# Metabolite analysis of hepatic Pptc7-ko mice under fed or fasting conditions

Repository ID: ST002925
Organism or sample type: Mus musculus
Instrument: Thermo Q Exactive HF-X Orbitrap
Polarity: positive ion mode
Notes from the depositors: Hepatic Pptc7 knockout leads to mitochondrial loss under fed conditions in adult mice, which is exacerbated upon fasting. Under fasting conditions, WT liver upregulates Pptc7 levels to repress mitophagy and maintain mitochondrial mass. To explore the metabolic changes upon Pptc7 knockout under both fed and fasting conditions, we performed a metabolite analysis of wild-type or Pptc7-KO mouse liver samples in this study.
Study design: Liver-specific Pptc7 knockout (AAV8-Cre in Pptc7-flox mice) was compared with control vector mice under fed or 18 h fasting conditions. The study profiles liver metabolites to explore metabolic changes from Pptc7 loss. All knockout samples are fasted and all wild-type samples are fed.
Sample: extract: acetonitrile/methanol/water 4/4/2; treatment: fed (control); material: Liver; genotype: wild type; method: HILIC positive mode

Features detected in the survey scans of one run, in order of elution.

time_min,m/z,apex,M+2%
0.45,868.7377,1.8e6,-
0.45,918.7529,1.7e6,-
0.45,599.5032,1.3e6,-
0.45,892.7383,1.2e6,-
0.45,577.5193,1.1e6,-
0.45,901.7264,9.7e5,-
0.45,842.7224,9.1e5,-
0.45,607.3911,8.8e5,-
0.45,942.7538,7.7e5,-
0.45,866.7230,7.2e5,-
0.45,818.7223,6.9e5,-
0.45,820.7380,6.3e5,-
0.45,816.7064,5.7e5,-
0.45,354.3363,5.7e5,-
0.45,840.7083,5.5e5,-
0.46,634.5405,3.4e6,-
0.46,846.7536,3.3e6,-
0.46,848.7690,3.2e6,-
0.46,684.5545,2.3e6,-
0.46,877.7257,2.3e6,-
0.46,844.7382,2.2e6,-
0.46,879.7395,2.0e6,-
0.46,339.2893,1.9e6,-
0.46,948.7985,1.6e6,-
0.46,313.2734,1.6e6,-
0.46,146.9803,1.5e6,-
0.46,212.0949,1.4e6,-
0.46,903.7399,1.3e6,-
0.46,905.7545,1.3e6,-
0.46,665.5103,1.2e6,-
0.46,385.2933,1.1e6,-
0.46,659.5446,9.8e5,-
0.46,925.7251,8.4e5,-
0.46,573.4875,8.2e5,-
0.46,875.7160,8.0e5,-
0.46,603.5346,8.0e5,-
0.46,927.7398,7.4e5,-
0.46,851.7098,6.0e5,-
0.46,614.4838,5.8e5,-
0.46,919.7121,4.3e5,-
0.46,452.3945,3.9e5,-
0.47,427.2442,3.3e6,-
0.47,204.0512,3.0e6,-
0.47,164.0197,2.4e6,-
0.47,188.0561,2.2e6,-
0.47,156.1382,1.4e6,-
0.47,895.7120,6.1e5,-
0.48,336.3113,3.1e6,-
0.48,130.1591,1.9e6,-
0.48,392.7741,2.8e6,-
0.48,172.0789,2.7e6,-
0.48,390.2749,2.6e6,-
0.48,292.2015,2.2e6,-
0.48,505.4113,1.8e6,-
0.49,507.2719,2.7e6,-
0.49,259.1691,2.3e6,-
0.49,96.1578,2.0e6,-
0.49,132.0477,1.9e6,-
0.49,96.1561,1.6e6,-
0.50,630.6184,2.2e6,-
0.50,133.1012,1.5e6,-
0.51,233.1747,3.0e6,-
0.51,461.3489,1.7e6,-
0.51,353.1960,1.2e6,-
0.52,370.3317,3.0e6,-
0.53,147.0651,3.4e6,-
0.53,270.2425,3.2e6,-
0.53,144.0807,3.2e6,-
0.53,111.0443,2.8e6,-
0.53,415.7585,2.7e6,-
0.53,83.0496,2.6e6,-
0.53,456.2166,2.3e6,-
0.53,106.0654,2.2e6,-
0.53,108.0892,2.1e6,-
0.53,85.0289,2.0e6,-
0.53,173.0960,1.6e6,-
0.53,145.1012,1.5e6,-
0.53,98.7523,1.4e6,-
0.53,115.0545,1.2e6,-
0.53,98.7540,1.2e6,-
0.53,203.1063,1.0e6,-
0.54,867.3704,3.4e6,-
0.54,528.2701,3.1e6,-
0.54,413.1951,2.7e6,-
0.54,103.0546,2.3e6,-
0.54,414.6572,2.3e6,-
0.54,550.2658,2.1e6,-
0.54,351.3231,1.9e6,-
0.54,282.2790,1.9e6,-
0.54,279.1227,1.4e6,-
0.54,80.0500,1.3e6,-
0.54,123.0806,1.3e6,-
0.54,254.2477,2.3e6,-
0.54,142.1226,1.3e6,-
0.54,171.1490,1.2e6,-
0.54,121.0650,1.2e6,-
0.54,450.3514,9.6e5,-
0.55,193.1587,1.9e6,-
0.55,502.2794,1.3e6,-
0.56,211.1692,2.9e6,-
0.56,386.3261,2.0e6,-
0.56,200.1644,1.7e6,-
0.56,199.9905,1.4e6,-
0.56,175.1481,1.3e6,-
0.56,116.1072,1.0e6,-
0.57,614.4834,3.5e6,-
0.57,95.0860,1.9e6,-
0.57,431.2059,1.7e6,-
0.57,138.1277,1.7e6,-
0.57,109.1015,1.5e6,-
0.57,123.1170,6.8e5,-
0.57,294.2425,6.8e5,-
0.58,180.1019,3.5e6,-
0.58,181.1586,3.5e6,-
0.58,625.5185,3.1e6,-
0.58,300.2895,3.1e6,-
0.58,887.5636,2.9e6,-
0.58,361.2735,2.9e6,-
0.58,593.3331,2.8e6,-
0.58,163.1480,2.7e6,-
0.58,904.5905,2.7e6,-
0.58,288.0178,2.6e6,-
0.58,199.1692,2.5e6,-
0.58,563.2650,2.5e6,-
0.58,812.5451,2.5e6,-
0.58,268.1753,2.3e6,-
0.58,511.2304,2.2e6,-
0.58,268.2268,2.1e6,-
0.58,266.0877,2.1e6,-
0.58,270.1909,2.1e6,-
0.58,451.1643,2.0e6,-
0.58,603.5345,2.0e6,-
0.58,253.1645,1.9e6,-
0.58,254.2113,1.8e6,-
0.58,122.0966,1.8e6,-
0.58,808.5140,1.7e6,-
0.58,746.5611,1.7e6,-
0.58,649.5186,1.5e6,-
0.58,651.5340,1.5e6,-
0.58,550.3037,1.4e6,-
0.58,227.2117,1.4e6,-
0.58,156.1019,1.4e6,-
0.58,314.2167,1.3e6,-
0.58,223.1691,1.2e6,-
0.58,886.5497,1.1e6,-
0.58,210.1851,1.0e6,-
0.58,201.1595,1.0e6,-
0.58,172.1331,9.7e5,-
0.58,527.2037,9.0e5,-
0.58,178.0320,8.9e5,-
0.58,314.1782,8.6e5,-
0.58,179.1430,8.1e5,-
0.58,771.5146,7.4e5,-
0.58,602.5220,6.3e5,-
0.58,784.5122,5.9e5,-
0.59,517.3303,2.4e6,-
0.59,478.2618,1.5e6,-
0.59,388.2533,1.2e6,-
0.59,522.2859,1.2e6,-
0.59,299.1487,7.0e5,-
0.59,337.2529,5.8e5,-
0.59,647.5083,5.1e5,-
0.60,344.2275,2.1e6,-
0.60,432.2795,1.3e6,-
0.60,536.2648,1.2e6,-
0.60,476.3062,1.1e6,-
0.60,520.3323,8.3e5,-
0.60,564.3588,8.1e5,-
0.60,437.2349,7.3e5,-
0.60,820.5828,6.4e5,-
0.60,307.2352,5.3e5,-
0.60,608.3851,3.9e5,-
0.60,177.1022,3.8e5,-
0.60,549.1836,3.3e5,-
0.61,317.1891,3.5e6,-
0.61,744.5529,3.0e6,-
0.61,244.2269,2.1e6,-
0.61,739.5088,1.1e6,-
0.61,393.2094,9.7e5,-
0.61,714.5064,9.1e5,-
0.61,603.2930,9.0e5,-
0.61,621.3026,7.6e5,-
0.61,754.5371,5.9e5,-
0.61,796.5840,5.8e5,-
0.61,226.2163,4.9e5,-
0.61,643.2852,4.7e5,-
0.61,349.1830,1.6e6,-
0.61,724.5277,1.1e6,-
0.61,583.3240,9.1e5,-
0.61,617.3303,5.6e5,-
0.61,270.3153,4.9e5,-
0.61,752.5571,4.8e5,-
0.61,238.1470,3.8e5,-
0.61,736.4891,3.0e5,-
0.62,332.3308,2.5e6,-
0.62,210.0793,1.8e6,-
0.62,116.0708,1.2e6,-
0.62,75.0447,1.2e6,-
0.62,365.1568,1.2e6,-
0.62,212.1491,1.0e6,-
